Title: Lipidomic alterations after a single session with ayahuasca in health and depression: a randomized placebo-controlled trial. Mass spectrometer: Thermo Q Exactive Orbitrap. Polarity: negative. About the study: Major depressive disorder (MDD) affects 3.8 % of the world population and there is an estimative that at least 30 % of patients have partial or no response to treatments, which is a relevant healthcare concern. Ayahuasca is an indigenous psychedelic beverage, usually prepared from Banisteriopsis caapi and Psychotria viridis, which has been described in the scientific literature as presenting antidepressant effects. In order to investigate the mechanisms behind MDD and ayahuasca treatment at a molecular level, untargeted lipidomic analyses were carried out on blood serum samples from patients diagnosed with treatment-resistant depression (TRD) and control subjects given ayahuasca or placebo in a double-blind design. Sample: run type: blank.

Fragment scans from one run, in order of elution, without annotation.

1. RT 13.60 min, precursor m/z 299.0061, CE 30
m/z = 217.0029 h = 1000 / m/z = 59.0138 h = 427 / m/z = 174.9924 h = 212 / m/z = 218.0061 h = 74

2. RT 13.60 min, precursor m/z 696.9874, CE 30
m/z = 217.0029 h = 1000 / m/z = 374.9922 h = 452 / m/z = 61.9883 h = 326 / m/z = 532.9818 h = 136 / m/z = 59.0137 h = 104 / m/z = 218.0063 h = 62 / m/z = 174.9927 h = 52 / m/z = 375.9973 h = 45 / m/z = 141.0167 h = 24 / m/z = 82.9541 h = 20

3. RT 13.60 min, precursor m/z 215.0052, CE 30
m/z = 59.0138 h = 1000 / m/z = 174.9925 h = 609 / m/z = 154.9468 h = 92 / m/z = 83.1016 h = 26 / m/z = 63.9583 h = 21

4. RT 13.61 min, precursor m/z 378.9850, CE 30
m/z = 217.0028 h = 1000 / m/z = 59.0138 h = 279 / m/z = 220.9958 h = 258 / m/z = 61.9883 h = 245 / m/z = 226.9867 h = 150 / m/z = 174.9923 h = 129 / m/z = 336.9940 h = 68 / m/z = 219.9782 h = 67 / m/z = 219.0080 h = 47 / m/z = 227.9869 h = 44

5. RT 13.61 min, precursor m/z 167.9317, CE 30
m/z = 82.9542 h = 1000 / m/z = 61.9883 h = 771 / m/z = 149.0094 h = 476 / m/z = 76.9700 h = 475 / m/z = 125.0972 h = 268 / m/z = 150.9887 h = 238 / m/z = 94.9806 h = 234 / m/z = 84.9511 h = 96 / m/z = 150.0092 h = 71 / m/z = 153.0066 h = 68

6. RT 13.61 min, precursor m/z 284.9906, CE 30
m/z = 283.2642 h = 1000 / m/z = 201.0255 h = 710 / m/z = 59.0138 h = 664 / m/z = 202.9875 h = 409 / m/z = 202.0271 h = 337 / m/z = 203.0226 h = 316 / m/z = 174.9925 h = 144 / m/z = 217.0029 h = 127 / m/z = 61.9882 h = 53 / m/z = 160.9765 h = 36

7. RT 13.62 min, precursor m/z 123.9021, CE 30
m/z = 96.9601 h = 1000 / m/z = 123.9020 h = 301 / m/z = 61.9883 h = 71 / m/z = 79.9572 h = 20

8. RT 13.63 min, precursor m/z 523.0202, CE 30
m/z = 217.0029 h = 1000 / m/z = 61.9883 h = 642 / m/z = 359.0146 h = 265 / m/z = 59.0137 h = 188 / m/z = 201.0254 h = 168 / m/z = 360.0180 h = 85 / m/z = 218.0072 h = 70 / m/z = 202.9872 h = 68 / m/z = 174.9930 h = 58 / m/z = 220.9958 h = 43

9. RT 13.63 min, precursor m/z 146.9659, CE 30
m/z = 61.9883 h = 1000

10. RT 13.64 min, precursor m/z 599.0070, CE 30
m/z = 217.0029 h = 1000 / m/z = 374.9921 h = 358 / m/z = 61.9883 h = 330 / m/z = 59.0138 h = 169 / m/z = 174.9924 h = 69 / m/z = 218.0060 h = 58 / m/z = 359.0147 h = 42 / m/z = 375.9945 h = 42 / m/z = 201.0252 h = 39 / m/z = 202.9873 h = 33

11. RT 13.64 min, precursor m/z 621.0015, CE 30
m/z = 217.0029 h = 1000 / m/z = 374.9921 h = 563 / m/z = 61.9883 h = 464 / m/z = 59.0138 h = 135 / m/z = 375.9961 h = 63 / m/z = 218.0073 h = 59 / m/z = 174.9927 h = 46 / m/z = 220.9961 h = 30 / m/z = 141.0169 h = 30 / m/z = 91.9180 h = 27

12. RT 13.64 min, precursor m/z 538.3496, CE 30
m/z = 217.0028 h = 1000 / m/z = 374.9921 h = 423 / m/z = 59.0138 h = 331 / m/z = 61.9883 h = 180 / m/z = 174.9922 h = 60 / m/z = 218.0062 h = 47 / m/z = 375.9965 h = 39 / m/z = 477.3262 h = 36 / m/z = 478.3279 h = 21

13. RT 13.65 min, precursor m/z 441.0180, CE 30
m/z = 217.0029 h = 1000 / m/z = 359.0147 h = 203 / m/z = 59.0138 h = 191 / m/z = 201.0254 h = 187 / m/z = 61.9883 h = 152 / m/z = 174.9924 h = 85 / m/z = 218.0063 h = 59 / m/z = 360.0164 h = 57 / m/z = 202.9874 h = 45 / m/z = 202.0268 h = 33

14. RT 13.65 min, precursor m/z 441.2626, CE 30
m/z = 217.0029 h = 1000 / m/z = 59.0137 h = 195 / m/z = 201.0253 h = 169 / m/z = 359.0147 h = 163 / m/z = 61.9883 h = 139 / m/z = 174.9924 h = 94 / m/z = 202.9874 h = 92 / m/z = 218.0062 h = 57 / m/z = 360.0169 h = 42 / m/z = 202.0271 h = 36

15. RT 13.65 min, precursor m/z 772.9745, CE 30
m/z = 217.0029 h = 1000 / m/z = 374.9922 h = 512 / m/z = 61.9883 h = 185 / m/z = 59.0138 h = 127 / m/z = 532.9832 h = 78 / m/z = 218.0067 h = 57 / m/z = 174.9923 h = 46 / m/z = 375.9951 h = 45 / m/z = 141.0173 h = 40 / m/z = 690.9697 h = 28

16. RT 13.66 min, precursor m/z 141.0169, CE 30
m/z = 59.0138 h = 1000 / m/z = 60.0172 h = 26

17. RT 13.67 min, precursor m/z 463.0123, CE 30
m/z = 217.0029 h = 1000 / m/z = 61.9883 h = 242 / m/z = 59.0138 h = 189 / m/z = 299.0060 h = 76 / m/z = 174.9925 h = 74 / m/z = 218.0066 h = 70 / m/z = 220.9962 h = 34 / m/z = 97.0660 h = 25 / m/z = 57.0344 h = 21

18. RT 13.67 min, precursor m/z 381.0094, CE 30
m/z = 217.0029 h = 1000 / m/z = 59.0138 h = 164 / m/z = 174.9924 h = 102 / m/z = 218.0063 h = 83 / m/z = 61.9883 h = 67 / m/z = 220.9960 h = 23

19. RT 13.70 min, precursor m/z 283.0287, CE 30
m/z = 201.0254 h = 1000 / m/z = 59.0138 h = 436 / m/z = 202.0273 h = 210 / m/z = 202.9872 h = 46 / m/z = 157.0354 h = 42 / m/z = 281.2479 h = 40 / m/z = 203.0229 h = 30 / m/z = 159.0147 h = 23

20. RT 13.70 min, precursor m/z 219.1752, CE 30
m/z = 59.0138 h = 1000 / m/z = 174.9923 h = 377 / m/z = 217.0030 h = 232 / m/z = 219.1753 h = 143 / m/z = 60.0172 h = 129 / m/z = 175.9957 h = 127 / m/z = 178.9853 h = 58 / m/z = 61.9883 h = 53 / m/z = 61.0180 h = 34

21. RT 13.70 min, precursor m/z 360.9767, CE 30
m/z = 217.0028 h = 1000 / m/z = 59.0138 h = 433 / m/z = 174.9923 h = 222 / m/z = 202.9874 h = 209 / m/z = 201.0255 h = 175 / m/z = 218.0063 h = 114 / m/z = 202.0273 h = 83 / m/z = 203.0227 h = 67 / m/z = 61.9883 h = 36

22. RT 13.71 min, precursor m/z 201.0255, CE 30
m/z = 59.0138 h = 1000 / m/z = 201.0255 h = 244 / m/z = 157.0355 h = 96 / m/z = 159.0148 h = 39 / m/z = 174.9923 h = 23

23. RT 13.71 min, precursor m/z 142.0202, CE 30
m/z = 59.0138 h = 1000 / m/z = 60.0171 h = 33

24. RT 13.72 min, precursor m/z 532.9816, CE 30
m/z = 217.0028 h = 1000 / m/z = 374.9921 h = 298 / m/z = 59.0138 h = 134 / m/z = 61.9883 h = 93 / m/z = 174.9926 h = 92 / m/z = 218.0063 h = 63 / m/z = 375.9959 h = 45

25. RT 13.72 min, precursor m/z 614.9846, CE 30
m/z = 217.0029 h = 1000 / m/z = 374.9921 h = 551 / m/z = 59.0137 h = 100 / m/z = 61.9883 h = 68 / m/z = 375.9959 h = 62 / m/z = 218.0060 h = 61 / m/z = 532.9814 h = 57 / m/z = 174.9922 h = 51 / m/z = 141.0167 h = 21 / m/z = 226.9869 h = 21

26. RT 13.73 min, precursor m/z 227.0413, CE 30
m/z = 59.0138 h = 1000 / m/z = 167.0203 h = 36 / m/z = 60.0172 h = 21

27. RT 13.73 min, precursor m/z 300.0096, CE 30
m/z = 217.0029 h = 1000 / m/z = 59.0138 h = 555 / m/z = 174.9924 h = 215 / m/z = 218.0061 h = 94 / m/z = 219.0081 h = 21

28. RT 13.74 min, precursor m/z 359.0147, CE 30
m/z = 217.0029 h = 1000 / m/z = 59.0138 h = 373 / m/z = 201.0254 h = 235 / m/z = 174.9925 h = 185 / m/z = 194.9279 h = 153 / m/z = 276.9310 h = 87 / m/z = 218.0065 h = 71 / m/z = 202.9877 h = 68 / m/z = 202.0270 h = 53 / m/z = 359.0141 h = 30

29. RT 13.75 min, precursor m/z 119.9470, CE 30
m/z = 61.9883 h = 1000 / m/z = 59.0138 h = 161 / m/z = 93.0345 h = 39 / m/z = 119.9470 h = 33 / m/z = 118.0411 h = 31

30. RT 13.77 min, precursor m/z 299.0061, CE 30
m/z = 217.0029 h = 1000 / m/z = 59.0138 h = 600 / m/z = 174.9923 h = 209 / m/z = 218.0062 h = 85 / m/z = 297.2443 h = 30 / m/z = 297.1521 h = 20

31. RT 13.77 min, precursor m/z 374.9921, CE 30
m/z = 217.0028 h = 1000 / m/z = 59.0138 h = 242 / m/z = 174.9924 h = 177 / m/z = 218.0063 h = 72 / m/z = 374.9919 h = 40

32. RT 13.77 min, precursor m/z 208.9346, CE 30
m/z = 124.9914 h = 1000 / m/z = 167.0202 h = 603 / m/z = 61.9883 h = 120 / m/z = 207.0119 h = 97 / m/z = 96.9602 h = 93 / m/z = 172.9581 h = 84 / m/z = 149.0092 h = 80 / m/z = 168.0202 h = 66 / m/z = 154.9472 h = 64 / m/z = 59.0136 h = 64

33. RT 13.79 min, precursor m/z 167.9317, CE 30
m/z = 82.9542 h = 1000 / m/z = 61.9883 h = 738 / m/z = 76.9700 h = 156 / m/z = 149.0094 h = 139 / m/z = 125.0972 h = 72 / m/z = 84.9512 h = 71 / m/z = 150.9888 h = 60 / m/z = 94.9806 h = 46 / m/z = 167.9317 h = 38 / m/z = 150.0089 h = 23

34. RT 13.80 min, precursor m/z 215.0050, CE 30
m/z = 59.0138 h = 1000 / m/z = 174.9924 h = 617 / m/z = 154.9472 h = 175 / m/z = 215.0085 h = 41

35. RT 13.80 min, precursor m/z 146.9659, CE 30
m/z = 61.9883 h = 1000

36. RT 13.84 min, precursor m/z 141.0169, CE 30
m/z = 59.0138 h = 1000 / m/z = 60.0171 h = 27

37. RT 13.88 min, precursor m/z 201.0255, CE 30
m/z = 59.0138 h = 1000 / m/z = 201.0254 h = 256 / m/z = 199.1703 h = 77 / m/z = 157.0355 h = 66 / m/z = 159.0151 h = 53 / m/z = 174.9924 h = 46 / m/z = 125.0972 h = 45 / m/z = 87.0087 h = 25 / m/z = 199.1333 h = 21

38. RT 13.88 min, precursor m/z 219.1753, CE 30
m/z = 219.1752 h = 1000 / m/z = 59.0138 h = 769 / m/z = 174.9923 h = 281 / m/z = 217.0029 h = 167 / m/z = 175.9957 h = 94 / m/z = 60.0171 h = 90 / m/z = 61.9883 h = 61 / m/z = 178.9853 h = 46 / m/z = 61.0180 h = 30

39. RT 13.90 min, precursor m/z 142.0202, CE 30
m/z = 59.0138 h = 1000 / m/z = 60.0171 h = 27

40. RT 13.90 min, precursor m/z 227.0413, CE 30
m/z = 59.0138 h = 1000 / m/z = 167.0201 h = 33 / m/z = 60.0171 h = 27

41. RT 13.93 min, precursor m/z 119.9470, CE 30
m/z = 61.9883 h = 1000 / m/z = 59.0138 h = 139 / m/z = 93.0345 h = 73 / m/z = 119.9469 h = 33 / m/z = 118.0411 h = 29

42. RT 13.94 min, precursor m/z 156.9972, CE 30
m/z = 59.0138 h = 1000 / m/z = 154.9473 h = 122 / m/z = 115.9207 h = 83 / m/z = 100.9337 h = 44 / m/z = 60.0172 h = 40 / m/z = 113.0608 h = 38 / m/z = 96.9762 h = 32 / m/z = 113.0969 h = 21 / m/z = 113.9262 h = 21

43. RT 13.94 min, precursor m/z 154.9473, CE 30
m/z = 59.0138 h = 1000 / m/z = 154.9473 h = 705 / m/z = 96.9601 h = 51 / m/z = 113.0606 h = 34 / m/z = 60.0171 h = 30 / m/z = 95.0503 h = 23

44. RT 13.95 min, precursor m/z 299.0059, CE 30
m/z = 59.0138 h = 1000 / m/z = 217.0029 h = 310 / m/z = 174.9923 h = 73 / m/z = 297.2438 h = 64 / m/z = 61.9883 h = 60 / m/z = 239.0594 h = 57 / m/z = 297.1526 h = 57 / m/z = 82.9541 h = 49 / m/z = 218.0058 h = 31 / m/z = 60.0171 h = 23

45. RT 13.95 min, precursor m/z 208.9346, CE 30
m/z = 124.9914 h = 1000 / m/z = 167.0200 h = 306 / m/z = 172.9577 h = 201 / m/z = 154.9473 h = 184 / m/z = 61.9883 h = 117 / m/z = 207.0123 h = 109 / m/z = 96.9599 h = 92 / m/z = 208.9343 h = 71 / m/z = 149.0095 h = 39 / m/z = 168.0196 h = 33

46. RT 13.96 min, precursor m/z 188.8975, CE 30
m/z = 82.9542 h = 1000 / m/z = 93.0346 h = 164 / m/z = 84.9512 h = 77 / m/z = 144.0453 h = 37 / m/z = 59.0137 h = 34 / m/z = 187.0975 h = 32 / m/z = 188.8976 h = 30 / m/z = 125.0974 h = 28 / m/z = 87.0088 h = 28 / m/z = 187.1343 h = 22

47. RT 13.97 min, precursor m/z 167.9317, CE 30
m/z = 82.9542 h = 1000 / m/z = 61.9883 h = 708 / m/z = 76.9700 h = 317 / m/z = 149.0094 h = 295 / m/z = 150.9887 h = 147 / m/z = 132.8678 h = 111 / m/z = 125.0972 h = 94 / m/z = 94.9807 h = 94 / m/z = 84.9512 h = 73 / m/z = 134.8654 h = 53

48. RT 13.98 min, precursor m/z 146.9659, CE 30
m/z = 61.9883 h = 1000
